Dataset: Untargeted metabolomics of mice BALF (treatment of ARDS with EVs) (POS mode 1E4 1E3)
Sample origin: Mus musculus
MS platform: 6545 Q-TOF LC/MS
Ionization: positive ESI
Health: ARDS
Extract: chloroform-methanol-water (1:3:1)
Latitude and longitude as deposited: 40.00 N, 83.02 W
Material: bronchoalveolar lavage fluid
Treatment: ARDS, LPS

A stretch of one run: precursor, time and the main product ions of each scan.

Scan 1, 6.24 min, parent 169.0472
> 84.960 = 0.08
> 105.990 = 0.06
> 118.920 = 0.32
> 119.008 = 0.14
> 122.941 = 0.07
> 125.045 = 0.06
> 132.902 = 0.06
> 132.954 = 0.06
> 133.023 = 0.07
> 136.933 = 1.00
> 136.963 = 0.06
> 137.020 = 0.07
> 169.046 = 0.04

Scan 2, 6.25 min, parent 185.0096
> 70.981 = 0.05
> 125.059 = 0.01
> 130.945 = 0.05
> 130.966 = 0.01
> 138.954 = 0.01
> 152.950 = 0.05
> 152.980 = 0.10
> 153.030 = 0.11
> 153.061 = 0.01
> 166.907 = 0.01
> 166.960 = 0.07
> 166.997 = 0.12
> 167.041 = 0.02
> 167.985 = 0.01
> 183.206 = 0.03
> 185.010 = 1.00

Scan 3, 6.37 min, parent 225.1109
> 84.959 = 0.36
> 116.933 = 0.04
> 126.096 = 0.08
> 146.961 = 0.13
> 151.075 = 0.10
> 157.053 = 0.37
> 160.934 = 0.17
> 161.009 = 0.34
> 171.162 = 0.04
> 172.933 = 0.14
> 174.959 = 0.02
> 179.031 = 0.14
> 189.008 = 0.13
> 193.943 = 0.26
> 206.925 = 0.15
> 207.103 = 0.18
> 225.109 = 1.00

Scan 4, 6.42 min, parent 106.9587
> 59.006 = 0.18
> 74.931 = 1.00
> 75.002 = 0.52
> 77.017 = 0.18
> 77.038 = 0.05
> 78.986 = 0.05
> 88.954 = 0.04
> 88.961 = 0.05
> 89.018 = 0.11
> 90.994 = 0.03
> 91.055 = 0.02

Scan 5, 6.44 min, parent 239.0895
> 62.052 = 0.13
> 84.960 = 0.06
> 86.961 = 0.13
> 105.033 = 0.30
> 109.014 = 0.11
> 116.931 = 0.23
> 132.885 = 0.36
> 133.063 = 0.18
> 141.064 = 0.21
> 143.040 = 0.73
> 143.070 = 0.05
> 157.899 = 0.12
> 160.940 = 0.11
> 161.034 = 0.54
> 162.899 = 0.05
> 174.930 = 0.55
> 174.947 = 0.17
> 176.028 = 0.64
> 179.065 = 0.23
> 188.907 = 0.87
> 188.934 = 0.97
> 191.935 = 0.34
> 192.213 = 0.07
> 192.816 = 0.44
> 192.864 = 0.03
> 192.965 = 1.00
> 192.996 = 0.18
> 193.082 = 0.33
> 195.206 = 0.15
> 195.927 = 0.64
> 201.897 = 0.36
> 202.959 = 0.49
> 206.879 = 0.12
> 206.966 = 0.16
> 207.099 = 0.47
> 220.872 = 0.06

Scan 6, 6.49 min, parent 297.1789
> 84.960 = 0.02
> 102.055 = 0.03
> 134.943 = 0.04
> 149.948 = 0.06
> 150.956 = 0.04
> 153.052 = 0.02
> 185.893 = 0.03
> 200.899 = 0.03
> 204.889 = 0.02
> 207.901 = 0.03
> 232.982 = 0.02
> 259.928 = 0.02
> 260.949 = 0.03
> 265.153 = 1.00
> 278.916 = 0.02
> 279.100 = 0.03
> 279.146 = 0.03
> 297.178 = 0.20

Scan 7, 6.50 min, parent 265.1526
> 59.049 = 0.09
> 69.030 = 0.10
> 84.962 = 0.18
> 112.082 = 0.03
> 114.914 = 0.04
> 123.091 = 0.01
> 125.989 = 0.03
> 135.076 = 0.02
> 136.932 = 0.09
> 144.049 = 0.09
> 144.962 = 0.03
> 150.911 = 0.13
> 154.978 = 0.03
> 160.055 = 0.05
> 163.005 = 0.04
> 168.896 = 0.01
> 170.990 = 0.19
> 171.044 = 0.01
> 172.972 = 0.07
> 177.091 = 0.04
> 194.873 = 0.13
> 196.863 = 0.05
> 196.897 = 0.03
> 201.000 = 0.04
> 215.944 = 0.16
> 216.007 = 0.01
> 219.095 = 0.03
> 229.967 = 0.04
> 232.875 = 0.10
> 233.952 = 0.02
> 265.155 = 1.00

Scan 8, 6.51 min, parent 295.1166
> 75.973 = 0.04
> 84.088 = 0.06
> 84.959 = 0.03
> 105.034 = 0.06
> 111.003 = 0.04
> 136.075 = 0.26
> 153.023 = 0.07
> 158.044 = 0.09
> 162.039 = 0.08
> 162.055 = 0.01
> 163.045 = 0.03
> 177.097 = 0.12
> 183.063 = 0.01
> 194.863 = 0.07
> 194.879 = 0.02
> 204.932 = 0.12
> 205.049 = 0.11
> 207.101 = 0.26
> 207.164 = 0.02
> 212.946 = 0.05
> 223.198 = 0.01
> 226.929 = 0.07
> 230.957 = 0.09
> 237.094 = 0.19
> 244.976 = 0.02
> 247.156 = 0.02
> 248.963 = 0.06
> 249.120 = 0.05
> 250.967 = 0.04
> 258.880 = 0.09
> 259.834 = 0.05
> 263.001 = 0.16
> 276.904 = 0.09
> 277.068 = 0.03
> 295.115 = 1.00

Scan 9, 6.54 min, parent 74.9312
> 74.059 = 0.03
> 74.931 = 1.00
> 74.948 = 0.15
> 74.980 = 0.06
> 75.002 = 0.06
> 75.045 = 0.12
> 75.099 = 0.06

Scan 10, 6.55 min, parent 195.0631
> 55.002 = 0.05
> 58.963 = 0.03
> 84.960 = 1.00
> 85.007 = 0.02
> 87.009 = 0.03
> 98.983 = 0.06
> 121.010 = 0.13
> 132.990 = 0.03
> 134.942 = 0.07
> 142.950 = 0.05
> 147.020 = 0.06
> 148.960 = 0.07
> 150.870 = 0.10
> 150.958 = 0.04
> 158.954 = 0.13
> 176.927 = 0.05
> 177.030 = 0.06
> 179.937 = 0.05

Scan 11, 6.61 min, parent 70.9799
> 70.981 = 1.00
> 71.051 = 0.22
> 71.079 = 0.01
> 71.321 = 0.01

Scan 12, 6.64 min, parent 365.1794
> 145.017 = 0.06
> 175.037 = 0.03
> 189.044 = 0.20
> 204.885 = 0.02
> 215.967 = 0.03
> 231.054 = 0.08
> 233.071 = 1.00
> 234.076 = 0.02
> 245.071 = 0.02
> 264.888 = 0.02
> 289.115 = 0.03
> 293.869 = 0.03
> 301.128 = 0.07
> 319.107 = 0.15
> 329.796 = 0.02
> 329.914 = 0.02
> 333.151 = 0.28
> 333.732 = 0.02
> 347.085 = 0.03
> 347.169 = 0.20
> 363.172 = 0.02
> 365.178 = 0.43

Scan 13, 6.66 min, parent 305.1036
> 81.069 = 0.28
> 85.027 = 0.18
> 86.096 = 0.35
> 107.030 = 0.21
> 120.041 = 0.23
> 138.963 = 0.30
> 144.996 = 0.28
> 153.020 = 0.35
> 157.896 = 0.36
> 164.112 = 0.27
> 174.012 = 0.26
> 191.912 = 0.23
> 197.009 = 0.43
> 204.905 = 0.11
> 212.973 = 0.26
> 218.900 = 0.24
> 226.907 = 0.18
> 227.883 = 0.31
> 240.870 = 0.26
> 240.922 = 0.32
> 241.082 = 0.35
> 241.881 = 0.15
> 242.914 = 0.22
> 245.042 = 0.21
> 250.907 = 0.14
> 255.016 = 0.24
> 259.805 = 0.17
> 266.924 = 0.30
> 268.877 = 0.16
> 268.918 = 0.54
> 273.065 = 0.22
> 273.101 = 0.22
> 273.131 = 0.91
> 277.102 = 0.17
> 287.112 = 1.00
> 293.088 = 0.19

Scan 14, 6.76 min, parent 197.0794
> 57.069 = 0.41
> 67.056 = 0.59
> 71.053 = 0.38
> 76.930 = 0.28
> 84.961 = 0.88
> 84.990 = 0.03
> 102.968 = 0.87
> 110.992 = 0.03
> 114.013 = 0.58
> 117.029 = 0.70
> 132.978 = 0.04
> 134.919 = 0.12
> 145.906 = 0.45
> 146.960 = 0.17
> 151.199 = 0.05
> 159.912 = 0.34
> 161.017 = 0.69
> 164.967 = 0.29
> 165.035 = 0.09
> 180.194 = 0.14
> 197.076 = 1.00

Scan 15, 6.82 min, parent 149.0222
> 84.960 = 0.46
> 116.986 = 1.00
> 121.007 = 0.04
> 130.966 = 0.07
> 149.024 = 0.40

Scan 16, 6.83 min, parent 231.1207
> 68.985 = 0.09
> 72.083 = 0.25
> 84.957 = 0.57
> 106.979 = 0.10
> 114.012 = 0.08
> 115.071 = 0.14
> 118.919 = 0.19
> 126.828 = 0.04
> 126.972 = 0.08
> 129.002 = 0.10
> 136.894 = 0.10
> 138.938 = 0.14
> 141.078 = 0.22
> 149.024 = 0.26
> 150.960 = 0.07
> 152.033 = 0.06
> 154.919 = 0.07
> 154.951 = 0.13
> 155.017 = 0.07
> 156.888 = 0.16
> 170.988 = 0.17
> 173.081 = 0.26
> 180.880 = 0.12
> 180.895 = 0.05
> 180.979 = 0.17
> 182.937 = 0.23
> 185.105 = 0.15
> 187.970 = 0.14
> 189.933 = 0.12
> 198.936 = 0.37
> 199.007 = 0.17
> 199.091 = 0.05
> 212.950 = 0.21
> 213.260 = 0.03
> 221.111 = 0.03
> 231.119 = 1.00

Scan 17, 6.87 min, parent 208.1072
> 56.966 = 0.30
> 84.956 = 0.33
> 84.988 = 0.23
> 105.035 = 0.26
> 108.961 = 0.22
> 113.956 = 1.00
> 113.996 = 0.07
> 118.923 = 0.10
> 143.957 = 0.61
> 144.938 = 0.23
> 155.091 = 0.09
> 158.175 = 0.06
> 160.040 = 0.48
> 160.915 = 0.23
> 162.063 = 0.10
> 164.946 = 0.82
> 170.937 = 0.31
> 175.924 = 0.03
> 176.967 = 0.21
> 190.935 = 0.67
> 193.197 = 0.22
> 208.107 = 0.49

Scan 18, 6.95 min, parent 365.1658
> 98.036 = 0.11
> 141.010 = 0.04
> 142.056 = 0.02
> 155.069 = 0.09
> 157.049 = 0.04
> 171.059 = 0.03
> 184.039 = 0.02
> 189.044 = 0.08
> 196.853 = 0.03
> 201.071 = 0.08
> 206.120 = 0.02
> 215.061 = 0.02
> 229.070 = 0.08
> 233.069 = 0.13
> 245.102 = 0.11
> 247.113 = 0.03
> 256.910 = 0.04
> 259.090 = 0.05
> 261.181 = 0.02
> 273.096 = 0.05
> 275.079 = 0.03
> 277.095 = 0.09
> 278.098 = 0.02
> 300.862 = 0.04
> 301.127 = 0.21
> 314.848 = 0.04
> 317.126 = 0.05
> 321.125 = 0.28
> 322.128 = 0.03
> 326.854 = 0.02
> 326.887 = 0.02
> 329.896 = 0.03
> 333.154 = 0.15
> 347.138 = 0.04
> 347.165 = 0.19
> 365.163 = 1.00

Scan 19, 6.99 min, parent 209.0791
> 82.959 = 0.24
> 84.960 = 0.40
> 127.042 = 0.78
> 127.101 = 0.05
> 128.907 = 0.36
> 128.929 = 0.05
> 152.926 = 0.35
> 172.937 = 0.16
> 176.960 = 0.20
> 176.988 = 0.44
> 177.009 = 0.54
> 177.049 = 0.03
> 190.934 = 0.21
> 191.014 = 0.10
> 209.080 = 1.00

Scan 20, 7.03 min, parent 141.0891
> 57.068 = 0.15
> 64.934 = 0.11
> 66.982 = 0.03
> 76.928 = 1.00
> 79.012 = 0.11
> 84.957 = 0.09
> 92.991 = 0.15
> 109.024 = 0.13
> 122.952 = 0.03

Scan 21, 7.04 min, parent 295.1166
> 84.961 = 0.06
> 111.107 = 0.13
> 111.146 = 0.01
> 120.081 = 0.08
> 123.079 = 0.06
> 131.030 = 0.07
> 142.931 = 0.05
> 162.041 = 0.03
> 172.863 = 0.07
> 182.934 = 0.05
> 207.098 = 0.29
> 207.139 = 0.01
> 212.937 = 0.06
> 214.905 = 0.08
> 220.043 = 0.01
> 226.959 = 0.02
> 230.950 = 0.07
> 232.911 = 0.07
> 232.999 = 0.09
> 233.039 = 0.01
> 234.848 = 0.10
> 237.071 = 0.02
> 240.122 = 0.01
> 244.913 = 0.05
> 245.826 = 0.02
> 249.109 = 0.05
> 258.889 = 0.07
> 262.911 = 0.02
> 263.860 = 0.02
> 278.853 = 0.09
> 295.114 = 1.00

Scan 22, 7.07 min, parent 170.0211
> 51.941 = 0.16
> 51.948 = 0.04
> 56.965 = 0.06
> 58.958 = 0.20
> 74.928 = 0.10
> 81.068 = 0.50
> 84.959 = 0.23
> 90.982 = 0.27
> 90.992 = 0.20
> 94.016 = 0.15
> 99.059 = 0.14
> 119.008 = 0.55
> 119.060 = 0.03
> 120.010 = 1.00
> 121.160 = 0.03
> 123.051 = 0.16
> 152.022 = 0.11
> 152.035 = 0.08
> 152.065 = 0.43
> 152.089 = 0.06
> 152.115 = 0.02
> 158.899 = 0.33

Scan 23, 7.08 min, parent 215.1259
> 54.983 = 0.10
> 55.018 = 0.14
> 74.930 = 0.06
> 80.946 = 0.11
> 84.961 = 0.49
> 84.994 = 0.02
> 108.996 = 0.09
> 111.011 = 0.09
> 118.921 = 0.08
> 134.940 = 0.02
> 136.932 = 0.94
> 136.984 = 0.06
> 137.154 = 0.03
> 138.966 = 0.03
> 140.918 = 0.42
> 141.023 = 0.07
> 141.066 = 0.04
> 154.883 = 0.04
> 155.108 = 0.03
> 158.040 = 0.09
> 169.057 = 0.07
> 170.929 = 0.21
> 178.935 = 0.05
> 178.974 = 0.03
> 182.920 = 0.03
> 193.028 = 0.08
> 215.128 = 1.00

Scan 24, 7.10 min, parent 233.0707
> 58.961 = 0.09
> 70.981 = 0.40
> 84.960 = 0.17
> 96.997 = 0.28
> 122.015 = 0.08
> 125.028 = 0.34
> 127.005 = 0.23
> 127.047 = 0.22
> 127.078 = 0.02
> 129.023 = 1.00
> 136.931 = 0.11
> 143.039 = 0.05
> 150.947 = 0.02
> 168.917 = 0.09
> 178.950 = 0.10
> 182.934 = 0.05
> 183.935 = 0.02
> 187.013 = 0.04
> 187.064 = 0.85
> 188.042 = 0.03
> 196.979 = 0.04
> 201.070 = 0.02
> 214.917 = 0.08
> 214.964 = 0.15
> 215.084 = 0.08
> 233.069 = 0.18

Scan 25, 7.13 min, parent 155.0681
> 95.009 = 0.09
> 116.912 = 0.04
> 122.929 = 0.14
> 123.003 = 1.00
> 135.939 = 0.04
> 136.931 = 0.05
> 137.007 = 0.04
> 138.929 = 0.08
> 140.946 = 0.04
> 155.068 = 0.73

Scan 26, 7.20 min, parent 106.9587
> 59.005 = 0.02
> 74.931 = 0.87
> 74.971 = 0.21
> 75.003 = 0.03
> 77.018 = 0.63
> 84.958 = 0.05
> 88.952 = 0.11
> 89.018 = 0.36
> 90.945 = 0.06
> 93.012 = 0.20
> 97.959 = 0.32
> 105.010 = 0.09
> 106.957 = 1.00

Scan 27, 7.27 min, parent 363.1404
> 56.965 = 0.05
> 80.949 = 0.06
> 84.963 = 0.10
> 90.029 = 0.06
> 129.010 = 0.03
> 145.013 = 0.08
> 184.091 = 0.03
> 187.968 = 0.05
> 189.046 = 0.18
> 214.911 = 0.08
> 215.061 = 0.04
> 219.020 = 0.03
> 233.071 = 0.25
> 244.879 = 0.09
> 266.928 = 0.06
> 269.888 = 0.02
> 277.096 = 1.00
> 277.261 = 0.02
> 277.736 = 0.02
> 280.876 = 0.03
> 281.796 = 0.06
> 293.852 = 0.10
> 294.936 = 0.03
> 298.748 = 0.04
> 331.136 = 0.84
> 345.119 = 0.04

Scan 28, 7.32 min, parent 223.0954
> 68.982 = 0.58
> 84.959 = 0.23
> 88.951 = 0.41
> 125.016 = 0.14
> 126.999 = 0.19
> 128.942 = 0.43
> 134.030 = 0.14
> 138.976 = 0.18
> 158.977 = 0.20
> 159.943 = 0.58
> 162.946 = 0.32
> 167.036 = 0.25
> 172.932 = 0.65
> 172.958 = 0.45
> 173.159 = 0.09
> 179.013 = 0.39
> 186.970 = 0.69
> 187.018 = 0.47
> 190.908 = 0.67
> 190.940 = 0.38
> 190.963 = 0.37
> 190.981 = 0.40
> 195.889 = 0.64
> 204.885 = 0.51
> 205.050 = 0.43
> 205.084 = 1.00
> 205.127 = 0.07
> 206.180 = 0.06
> 207.264 = 0.05
> 223.094 = 0.42

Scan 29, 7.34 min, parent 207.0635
> 70.981 = 0.27
> 71.013 = 0.02
> 79.012 = 0.51
> 84.961 = 1.00
> 100.934 = 0.34
> 100.993 = 0.28
> 113.969 = 0.15
> 114.989 = 0.18
> 156.975 = 0.27
> 162.894 = 0.21
> 163.071 = 0.47
> 174.970 = 0.09
> 178.958 = 0.33

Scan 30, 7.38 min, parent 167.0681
> 88.953 = 0.03
> 92.995 = 0.01
> 101.058 = 0.06
> 104.947 = 0.02
> 107.082 = 0.05
> 116.961 = 0.03
> 116.985 = 0.09
> 118.988 = 0.01
> 120.979 = 0.02
> 130.966 = 0.04
> 130.992 = 0.07
> 132.968 = 0.07
> 134.960 = 0.23
> 135.029 = 0.03
> 136.996 = 0.04
> 149.011 = 0.05
> 149.046 = 0.03
> 149.109 = 0.02
> 149.128 = 0.01
> 150.936 = 0.04
> 150.961 = 0.03
> 157.921 = 0.04
> 157.952 = 0.06
> 161.955 = 0.02
> 167.069 = 1.00
